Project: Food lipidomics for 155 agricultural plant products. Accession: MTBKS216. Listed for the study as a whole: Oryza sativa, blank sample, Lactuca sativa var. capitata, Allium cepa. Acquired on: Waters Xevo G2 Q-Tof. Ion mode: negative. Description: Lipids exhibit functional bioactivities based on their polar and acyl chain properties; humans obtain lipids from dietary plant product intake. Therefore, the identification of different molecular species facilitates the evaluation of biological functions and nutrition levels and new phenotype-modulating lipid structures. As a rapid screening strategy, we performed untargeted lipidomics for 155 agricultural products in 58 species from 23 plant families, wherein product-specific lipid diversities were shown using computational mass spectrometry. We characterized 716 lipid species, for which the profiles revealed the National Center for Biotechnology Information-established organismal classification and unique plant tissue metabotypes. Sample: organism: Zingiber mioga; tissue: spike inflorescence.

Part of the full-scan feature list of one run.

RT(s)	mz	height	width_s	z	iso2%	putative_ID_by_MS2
257	768.5551	1.4e3	13	-	-
258	917.6184	3.7e3	4	1	-
259	963.6242	1.9e4	6	1	22
259	749.5314	1.3e4	6	1	12	PG 34:0, C40H79O10P [M-H]-
259	980.6157	4.3e3	5	-	-
259	178.8420	3.1e3	7	-	-
259	817.5771	3.1e3	11	-	-
259	954.5970	2.6e3	5	1	-
259	176.8442	2.2e3	14	-	-
259	792.5424	1.8e3	10	-	-
259	180.8404	1.6e3	8	-	-
261	746.5731	2.1e3	6	-	-
261	819.5514	1.6e3	14	-	-
261	693.4582	1.3e3	13	1	-
261	775.5435	1.2e3	6	-	-
262	695.4662	4.0e3	34	1	-
263	799.5595	6.2e3	5	-	-
263	789.5277	2.1e3	7	-	-
263	713.5122	1.6e3	6	-	-
264	800.5607	5.3e3	5	1	-
264	816.5652	4.5e3	5	-	-
264	669.4491	1.6e3	16	-	-
264	854.5861	1.5e3	11	1	-
264	818.5611	1.3e3	8	-	-
265	981.5880	1.7e3	5	-	-
265	672.4716	1.4e3	12	-	-
266	989.6427	7.2e3	7	1	28
266	943.6386	1.6e3	4	1	-
267	621.4389	1.5e3	6	1	-
268	825.5726	3.0e3	5	-	-
268	939.6456	1.4e3	6	-	-
268	953.5210	1.2e3	4	-	-
269	951.5134	2.8e3	8	-	-
269	744.5544	1.3e3	9	1	-
270	804.5752	2.5e4	11	1	28
270	465.4313	1.4e3	7	-	-
271	814.6036	6.7e4	7	1	17	C45H84NO11-
271	768.5991	2.9e4	5	-	-	C44H83NO9 [M-H]-
271	831.5954	1.8e4	11	1	12
271	928.5829	8.3e3	5	1	21
271	1538.2070	2.5e3	4	-	-
271	1574.1782	1.9e3	6	-	-
274	840.6164	1.7e3	7	1	-
277	830.5918	1.6e4	11	-	-	PC 36:2, C44H84NO8P [M+HCOO]-
277	509.4574	8.6e3	5	1	-
277	1046.7014	2.3e3	14	1	-
278	672.4635	1.9e3	8	1	-
278	1052.6907	1.3e3	14	1	-
279	798.6131	3.1e3	6	1	-
280	621.4341	1.4e3	7	-	-
280	801.5727	5.0e3	5	-	-
280	1036.6969	1.7e3	9	1	-
281	581.5253	6.3e3	5	1	7
282	803.5712	1.8e3	11	-	-
283	991.6621	2.1e3	7	1	-
283	856.6097	1.3e3	24	1	-
283	698.4860	1.2e3	9	-	-
283	1060.7241	3.1e3	9	1	28
283	1030.7033	1.2e3	12	1	-
284	774.6024	9.1e3	5	1	-
284	818.5839	1.2e3	4	-	-
285	828.6094	5.2e3	5	-	-
285	845.6065	1.2e3	5	-	-
286	1018.6951	2.7e3	6	-	-
286	647.5598	2.0e3	5	1	-
286	818.5971	1.3e3	3	-	-
287	1038.7152	3.6e3	13	-	-
287	1050.6892	1.3e3	3	-	-
287	827.5890	2.0e3	6	-	-
288	1019.6953	1.8e3	6	1	16
288	1028.6959	3.8e3	12	-	-
288	621.4388	3.5e3	5	1	-
288	1039.7168	3.0e3	11	-	-
288	1074.7359	2.0e3	11	1	-
288	647.5700	1.8e3	2	-	-
288	860.6483	8.3e3	5	-	-	C47H90NO12-
288	804.5730	1.7e3	6	-	-
289	814.6392	4.5e3	4	1	13
289	850.6190	3.2e3	5	1	56
290	912.6099	1.2e3	5	1	-
290	819.5297	4.0e3	13	1	17
290	861.6516	3.9e3	4	-	-
291	877.6314	2.6e3	4	1	-
291	1029.6992	2.5e3	13	-	-
291	1277.8247	1.4e3	5	1	-
292	1012.7012	3.8e3	13	1	-
292	1277.8062	1.6e3	6	1	-
292	1040.7147	1.8e3	12	-	-
292	671.4659	4.4e3	57	-	-
292	697.4792	1.8e3	40	-	-
294	776.6178	7.2e3	6	1	15
294	669.4534	1.5e3	12	-	-
295	1042.7136	1.3e3	8	-	-
295	672.4650	1.4e3	10	-	-
296	673.5792	4.6e3	5	1	-
296	788.6140	2.3e3	3	1	-
296	1039.7321	1.5e3	2	-	-
297	956.6107	1.8e3	4	1	26
298	842.6373	1.6e4	5	1	20	C47H88NO11-
298	832.6079	6.0e3	6	1	42
298	859.6289	3.9e3	6	1	23
298	894.5956	2.1e3	6	1	-
298	956.6200	1.7e3	7	-	-
299	796.6328	6.2e3	4	1	13	C46H87NO9 [M-H]-
299	994.6931	6.0e3	6	1	26
299	735.5812	3.4e3	9	1	-
299	1026.6807	1.5e3	8	1	-
301	1020.7072	6.0e3	7	1	31
302	828.6555	2.4e3	4	1	-
302	865.6327	1.4e3	6	-	-
302	1074.7311	1.2e3	9	-	-
302	874.6616	4.9e3	4	1	21
302	1018.6908	2.1e3	9	1	-
302	891.6552	1.2e3	3	1	-
304	864.6318	2.4e3	4	-	-
305	1014.7188	1.0e4	13	-	-
305	1016.7238	2.8e3	12	1	-
305	961.6126	1.5e3	7	1	-
307	1015.7221	6.9e3	14	-	-
307	1279.8329	2.2e3	10	1	41
307	821.5423	1.7e3	6	-	-
308	176.8437	1.4e3	37	-	-
310	609.5594	6.8e3	5	-	-
311	802.6349	2.8e3	5	1	-
312	856.6543	1.5e3	4	1	-
312	672.4745	1.4e3	11	-	-
313	996.7070	1.8e4	9	1	27
314	1056.7621	2.9e3	9	1	40
315	937.5357	1.7e4	6	1	42
315	994.6918	5.0e3	11	1	-
315	1040.7248	1.6e3	21	1	-
316	888.6807	3.5e4	6	1	20	C49H94NO12-
316	842.6744	1.5e4	7	1	21	C48H92NO10-
316	905.6705	9.2e3	7	1	19
316	878.6510	8.7e3	7	1	50
316	1002.6583	5.5e3	7	1	15
316	1020.7099	5.1e3	10	1	41
316	737.5950	3.1e3	10	-	-
316	940.6388	2.4e3	8	1	26
316	902.7005	1.3e3	6	-	-
316	1022.5285	1.2e3	6	-	-
318	914.6950	1.5e3	9	1	-
318	1066.7511	1.3e3	6	1	-
321	669.4539	1.3e3	15	1	-
321	804.6501	2.0e3	6	1	-
321	738.5984	1.3e3	9	1	-
322	158.9762	1.3e3	10	-	-
323	998.7248	1.6e3	2	-	-
323	672.4700	1.2e3	4	-	-
324	701.6099	2.4e3	5	-	-
324	100.9333	1.4e3	9	-	-
326	682.5992	2.4e3	5	-	-
326	1040.7339	1.2e3	4	1	-
327	870.6691	1.4e4	5	1	16	C49H92NO11-
327	860.6393	6.1e3	5	1	52
327	824.6635	4.7e3	4	1	18
327	887.6562	4.5e3	6	1	-
327	984.6497	1.9e3	4	1	35
327	922.6342	1.6e3	7	1	-
328	1001.7439	1.3e3	8	-	-
330	1000.7381	1.4e3	7	-	-
330	892.6662	2.0e3	5	-	-
331	996.7085	1.7e4	7	1	30
331	902.6960	5.5e3	5	1	-
331	1042.7501	4.1e3	7	1	-
331	856.6911	2.3e3	5	1	-
331	919.6868	1.9e3	3	-	-
333	657.5790	1.6e3	2	-	-
333	893.6705	1.4e3	7	1	43
336	1022.7255	1.9e3	4	-	-
336	768.6001	2.8e3	5	-	-
337	814.6093	3.5e3	3	-	-
337	684.6170	2.6e3	4	1	-
337	1124.7977	2.4e3	10	-	-
337	1246.8076	1.3e3	4	-	-
337	697.4800	1.2e3	7	-	-
338	637.5914	2.1e3	4	1	-
338	1247.8120	1.5e3	4	1	-
338	1150.8117	1.4e3	10	-	-
338	176.8448	1.3e3	3	-	-
338	615.5390	2.1e3	5	1	-
339	1024.7317	1.6e3	7	-	-
339	871.6272	1.3e3	3	1	-
340	881.6533	6.4e3	5	1	22
340	1025.7317	2.9e3	5	1	-
340	1123.7999	2.5e3	9	-	-
340	696.6213	3.3e3	6	1	18
340	843.6323	1.4e3	10	-	-
340	716.5997	4.1e3	6	1	44
340	680.6189	3.8e3	4	1	21
340	884.6833	2.5e3	5	-	-
341	726.6265	8.1e3	5	1	15	C43H84NO7-
341	814.6048	5.2e3	8	1	-
341	1122.7985	3.4e3	10	-	-
341	840.6045	2.7e3	6	1	28
341	575.5052	1.2e3	4	-	-
342	768.6014	4.6e3	7	1	-
342	696.6131	4.2e3	5	1	14
342	743.6156	4.1e3	6	-	-
343	1149.8157	2.6e3	9	-	-
